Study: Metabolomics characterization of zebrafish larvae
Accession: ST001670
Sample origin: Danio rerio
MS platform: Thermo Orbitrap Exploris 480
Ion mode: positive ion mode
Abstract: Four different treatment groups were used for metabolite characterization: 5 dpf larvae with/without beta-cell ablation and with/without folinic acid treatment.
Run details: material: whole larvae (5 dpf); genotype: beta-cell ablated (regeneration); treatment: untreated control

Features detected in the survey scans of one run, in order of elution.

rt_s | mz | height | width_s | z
342 | 268.104 | 4.1e5 | 28 | -
342 | 85.076 | 3.9e5 | 3 | -
342 | 782.976 | 8.8e4 | 12 | -
342 | 86.953 | 8.0e4 | 9 | -
343 | 296.147 | 2.9e5 | 24 | -
343 | 194.104 | 1.1e5 | 16 | -
343 | 479.345 | 1.0e5 | 12 | -
343 | 195.075 | 1.0e5 | 20 | -
343 | 769.557 | 1.0e5 | 26 | -
343 | 167.076 | 9.1e4 | 28 | -
343 | 716.562 | 7.4e4 | 37 | -
343 | 174.059 | 2.3e5 | 24 | -
344 | 838.607 | 2.5e5 | 34 | -
345 | 295.166 | 3.0e5 | 20 | -
345 | 875.600 | 8.4e4 | 33 | -
345 | 89.731 | 6.4e5 | 22 | -
345 | 165.054 | 2.8e5 | 24 | -
345 | 86.953 | 1.0e5 | 7 | -
346 | 782.473 | 7.8e4 | 19 | -
348 | 738.950 | 1.3e5 | 5 | -
348 | 327.106 | 1.0e5 | 20 | -
348 | 164.048 | 9.1e4 | 6 | -
349 | 740.517 | 1.6e5 | 34 | -
349 | 718.538 | 4.6e5 | 32 | -
349 | 778.574 | 3.4e5 | 47 | 1
349 | 89.618 | 2.6e5 | 26 | -
349 | 874.595 | 1.9e5 | 24 | -
349 | 78.176 | 1.6e5 | 5 | -
349 | 92.510 | 1.6e5 | 13 | -
349 | 807.474 | 1.4e5 | 49 | -
349 | 121.076 | 1.4e5 | 9 | -
349 | 210.049 | 1.1e5 | 14 | -
349 | 164.066 | 9.8e4 | 11 | -
349 | 92.622 | 9.4e4 | 23 | -
349 | 629.386 | 7.4e4 | 8 | -
350 | 707.597 | 1.6e5 | 17 | -
350 | 84.062 | 9.6e4 | 18 | -
351 | 85.076 | 2.4e5 | 3 | -
351 | 354.285 | 8.7e4 | 7 | -
352 | 785.585 | 2.4e5 | 38 | -
352 | 164.047 | 7.4e4 | 4 | -
353 | 82.048 | 1.2e5 | 48 | -
354 | 744.598 | 7.6e4 | 18 | -
354 | 186.039 | 2.7e5 | 34 | -
354 | 89.843 | 1.7e5 | 11 | -
354 | 720.555 | 1.0e5 | 20 | -
354 | 84.948 | 9.7e4 | 10 | -
354 | 92.622 | 8.5e4 | 18 | -
355 | 822.599 | 6.2e5 | 57 | -
355 | 719.542 | 1.8e5 | 31 | -
355 | 770.569 | 1.4e5 | 33 | 1
356 | 806.491 | 3.3e5 | 40 | -
356 | 813.685 | 8.9e4 | 21 | -
356 | 82.053 | 4.6e5 | 12 | -
356 | 127.087 | 1.9e5 | 10 | -
356 | 791.540 | 1.9e5 | 36 | -
356 | 79.029 | 1.4e5 | 48 | -
356 | 235.111 | 8.5e4 | 10 | -
356 | 523.371 | 8.5e4 | 16 | -
358 | 748.528 | 5.4e5 | 36 | -
358 | 792.589 | 4.9e5 | 34 | 1
358 | 795.572 | 3.7e5 | 43 | -
358 | 806.669 | 3.0e5 | 45 | -
358 | 745.558 | 2.3e5 | 27 | 1
358 | 89.729 | 1.6e5 | 27 | -
358 | 92.510 | 1.5e5 | 5 | -
358 | 806.697 | 1.1e5 | 24 | -
358 | 84.948 | 1.1e5 | 4 | -
358 | 741.525 | 8.3e4 | 32 | -
358 | 78.176 | 7.9e4 | 5 | -
359 | 238.057 | 6.0e5 | 11 | 1
359 | 165.087 | 5.2e5 | 18 | 1
359 | 790.537 | 3.9e5 | 43 | -
359 | 722.512 | 3.3e5 | 35 | 1
359 | 224.042 | 1.5e5 | 10 | -
359 | 82.400 | 9.8e4 | 12 | -
359 | 201.645 | 9.0e4 | 49 | -
360 | 717.591 | 4.8e5 | 11 | 1
360 | 171.113 | 2.1e5 | 14 | -
360 | 690.544 | 9.0e4 | 31 | -
360 | 761.585 | 8.5e4 | 46 | -
360 | 794.566 | 6.8e5 | 59 | -
360 | 864.622 | 5.2e5 | 21 | 1
360 | 744.554 | 5.1e5 | 37 | -
360 | 766.574 | 4.6e5 | 38 | 1
360 | 823.603 | 3.1e5 | 39 | 1
360 | 89.843 | 1.8e5 | 12 | -
360 | 92.510 | 1.4e5 | 3 | -
360 | 772.584 | 1.1e5 | 24 | 1
360 | 749.619 | 9.4e4 | 9 | -
361 | 749.531 | 2.6e5 | 33 | 1
361 | 787.669 | 8.8e4 | 33 | -
362 | 101.071 | 3.0e5 | 3 | -
362 | 83.060 | 1.4e5 | 3 | -
362 | 99.055 | 1.2e5 | 3 | -
362 | 74.060 | 7.9e4 | 13 | -
362 | 245.095 | 1.7e5 | 13 | -
362 | 807.495 | 1.4e5 | 5 | -
362 | 708.545 | 1.0e5 | 25 | -
362 | 701.576 | 8.7e4 | 39 | -
362 | 86.953 | 8.0e4 | 10 | -
363 | 122.081 | 7.3e4 | 23 | -
364 | 82.053 | 4.7e5 | 9 | -
365 | 84.948 | 1.1e5 | 4 | -
366 | 731.607 | 1.4e5 | 18 | -
366 | 844.526 | 8.0e4 | 29 | 1
367 | 202.072 | 2.3e5 | 20 | -
367 | 92.510 | 1.3e5 | 10 | -
367 | 786.505 | 9.0e4 | 16 | 1
367 | 854.567 | 7.4e4 | 41 | 1
368 | 828.551 | 6.0e5 | 24 | 1
368 | 284.122 | 3.0e5 | 14 | 1
368 | 700.572 | 1.9e5 | 33 | -
368 | 246.096 | 9.7e4 | 10 | -
368 | 260.186 | 3.4e5 | 31 | 1
368 | 141.999 | 2.3e5 | 8 | -
370 | 361.140 | 9.6e4 | 4 | -
370 | 142.086 | 9.0e4 | 5 | -
370 | 160.097 | 8.8e4 | 7 | -
371 | 82.053 | 3.9e5 | 25 | -
371 | 178.053 | 3.4e5 | 18 | -
371 | 166.086 | 1.9e5 | 14 | -
371 | 326.378 | 1.9e5 | 7 | -
371 | 169.067 | 1.1e5 | 6 | -
371 | 541.264 | 8.6e4 | 5 | -
371 | 526.153 | 8.1e4 | 4 | -
371 | 490.286 | 2.6e5 | 5 | -
371 | 534.312 | 1.7e5 | 4 | -
371 | 160.043 | 1.6e5 | 13 | -
371 | 366.133 | 1.2e5 | 4 | -
371 | 215.062 | 1.1e5 | 6 | -
371 | 244.014 | 8.2e4 | 3 | -
371 | 386.239 | 7.5e4 | 4 | -
372 | 402.234 | 6.9e5 | 5 | 1
372 | 244.201 | 5.4e5 | 8 | -
372 | 446.260 | 4.7e5 | 4 | 1
372 | 252.128 | 4.5e5 | 4 | -
372 | 184.097 | 4.4e5 | 5 | -
372 | 228.138 | 3.9e5 | 3 | -
372 | 447.151 | 2.4e5 | 5 | 1
372 | 221.115 | 1.7e5 | 4 | -
372 | 232.149 | 1.5e5 | 3 | -
372 | 194.124 | 1.1e5 | 4 | -
372 | 416.152 | 1.1e5 | 5 | -
372 | 578.338 | 1.0e5 | 4 | -
372 | 90.055 | 9.1e4 | 6 | -
372 | 164.038 | 8.4e4 | 7 | -
373 | 262.111 | 3.5e5 | 5 | -
373 | 212.135 | 3.4e5 | 3 | -
373 | 342.212 | 2.7e5 | 4 | -
373 | 328.196 | 2.7e5 | 4 | -
373 | 298.186 | 2.4e5 | 3 | -
373 | 335.111 | 2.3e5 | 4 | -
373 | 392.128 | 2.3e5 | 4 | -
373 | 341.181 | 2.3e5 | 3 | -
373 | 363.163 | 2.2e5 | 3 | -
373 | 254.160 | 2.1e5 | 4 | -
373 | 284.170 | 1.6e5 | 5 | -
373 | 286.140 | 1.6e5 | 4 | -
373 | 240.144 | 1.4e5 | 3 | -
373 | 291.084 | 1.2e5 | 3 | -
373 | 646.416 | 1.2e5 | 5 | -
373 | 163.096 | 9.3e4 | 3 | -
373 | 362.207 | 9.2e4 | 6 | -
373 | 311.182 | 8.3e4 | 3 | -
373 | 247.058 | 7.8e4 | 3 | -
373 | 346.132 | 7.3e4 | 30 | -
373 | 226.128 | 4.9e5 | 3 | -
373 | 154.043 | 3.0e5 | 5 | -
373 | 302.305 | 2.5e5 | 9 | 1
373 | 360.363 | 2.4e5 | 7 | 1
373 | 355.208 | 1.6e5 | 4 | -
373 | 127.032 | 1.6e5 | 6 | -
373 | 239.070 | 1.6e5 | 3 | -
373 | 243.198 | 1.2e5 | 6 | -
373 | 328.132 | 1.1e5 | 3 | -
373 | 370.086 | 1.1e5 | 4 | -
373 | 235.118 | 1.0e5 | 3 | -
373 | 258.054 | 1.0e5 | 3 | -
373 | 233.113 | 8.3e4 | 4 | -
373 | 557.346 | 7.7e4 | 5 | -
373 | 760.962 | 7.3e4 | 8 | -
374 | 371.193 | 7.2e5 | 4 | 1
374 | 156.077 | 5.8e5 | 5 | -
374 | 405.177 | 5.7e5 | 4 | 1
374 | 216.044 | 5.6e5 | 4 | -
374 | 262.038 | 5.4e5 | 4 | -
374 | 330.060 | 5.4e5 | 4 | -
374 | 182.102 | 3.5e5 | 4 | -
374 | 187.057 | 3.0e5 | 4 | -
374 | 344.075 | 3.0e5 | 5 | -
374 | 302.117 | 2.4e5 | 3 | -
374 | 292.049 | 2.1e5 | 3 | -
374 | 165.076 | 1.8e5 | 3 | -
374 | 489.231 | 1.8e5 | 5 | -
374 | 364.099 | 1.7e5 | 4 | -
374 | 176.092 | 1.5e5 | 4 | -
374 | 289.139 | 1.5e5 | 4 | -
374 | 88.022 | 1.2e5 | 5 | -
374 | 310.084 | 1.1e5 | 4 | -
